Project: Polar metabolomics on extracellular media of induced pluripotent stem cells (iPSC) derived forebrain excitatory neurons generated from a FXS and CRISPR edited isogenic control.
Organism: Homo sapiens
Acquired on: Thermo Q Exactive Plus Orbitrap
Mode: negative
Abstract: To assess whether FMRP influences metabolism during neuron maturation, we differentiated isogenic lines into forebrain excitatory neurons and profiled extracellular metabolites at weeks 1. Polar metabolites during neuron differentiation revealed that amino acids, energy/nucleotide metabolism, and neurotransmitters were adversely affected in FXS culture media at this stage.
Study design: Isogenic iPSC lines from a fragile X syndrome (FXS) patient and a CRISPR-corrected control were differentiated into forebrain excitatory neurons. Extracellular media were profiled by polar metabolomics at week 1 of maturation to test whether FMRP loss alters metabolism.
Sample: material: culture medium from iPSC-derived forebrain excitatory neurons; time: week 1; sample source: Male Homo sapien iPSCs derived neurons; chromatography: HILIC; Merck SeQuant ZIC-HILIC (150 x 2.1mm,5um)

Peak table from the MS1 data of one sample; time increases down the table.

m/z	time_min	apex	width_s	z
199.133	15.90	4.3e4	45	-
145.097	15.95	2.9e4	6	-
137.054	15.98	3.4e4	16	-
92.928	15.98	3.2e4	12	-
116.932	16.00	3.8e4	6	-
126.019	16.05	4.1e4	25	-
146.046	16.05	3.6e4	10	-
182.056	16.05	3.4e4	22	-
156.041	16.05	3.3e4	9	-
141.091	16.05	3.2e4	29	-
178.073	16.05	2.9e4	15	-
117.020	16.07	1.2e5	15	-
172.070	16.07	4.6e4	9	-
118.003	16.07	4.6e4	29	-
207.088	16.07	4.2e4	22	-
192.077	16.07	3.9e4	10	-
164.065	16.07	3.7e4	30	-
144.019	16.07	3.7e4	23	-
201.089	16.07	3.6e4	10	-
119.035	16.07	3.4e4	20	-
197.083	16.07	3.4e4	17	-
197.057	16.07	3.4e4	10	-
108.032	16.07	3.4e4	36	-
167.045	16.07	3.3e4	9	-
139.014	16.07	3.3e4	7	-
218.104	16.07	3.2e4	10	-
158.054	16.07	3.1e4	12	-
194.056	16.07	3.0e4	7	-
187.073	16.07	3.0e4	9	-
92.013	16.07	3.0e4	12	-
122.054	16.07	3.0e4	9	-
96.044	16.07	2.9e4	6	-
216.853	16.10	5.4e4	97	-
122.071	16.10	3.6e4	28	-
106.048	16.10	3.4e4	6	-
92.032	16.10	3.2e4	7	-
221.068	16.10	3.1e4	4	-
153.066	16.10	3.1e4	25	-
92.928	16.10	3.0e4	19	-
127.075	16.10	3.0e4	19	-
115.014	16.12	3.8e4	9	-
76.003	16.12	3.8e4	7	-
127.014	16.15	3.5e4	13	-
149.082	16.15	3.3e4	7	-
164.890	16.19	3.4e4	17	-
164.939	16.22	3.8e4	52	-
128.071	16.29	3.2e4	13	-
220.084	16.32	4.7e4	3	-
137.054	16.32	3.3e4	13	-
215.057	16.32	3.3e4	6	-
156.920	16.32	2.9e4	10	-
117.020	16.34	1.2e5	10	-
134.046	16.39	2.1e5	10	-
121.028	16.39	2.1e5	15	-
178.073	16.39	3.4e4	10	-
153.066	16.39	3.1e4	7	-
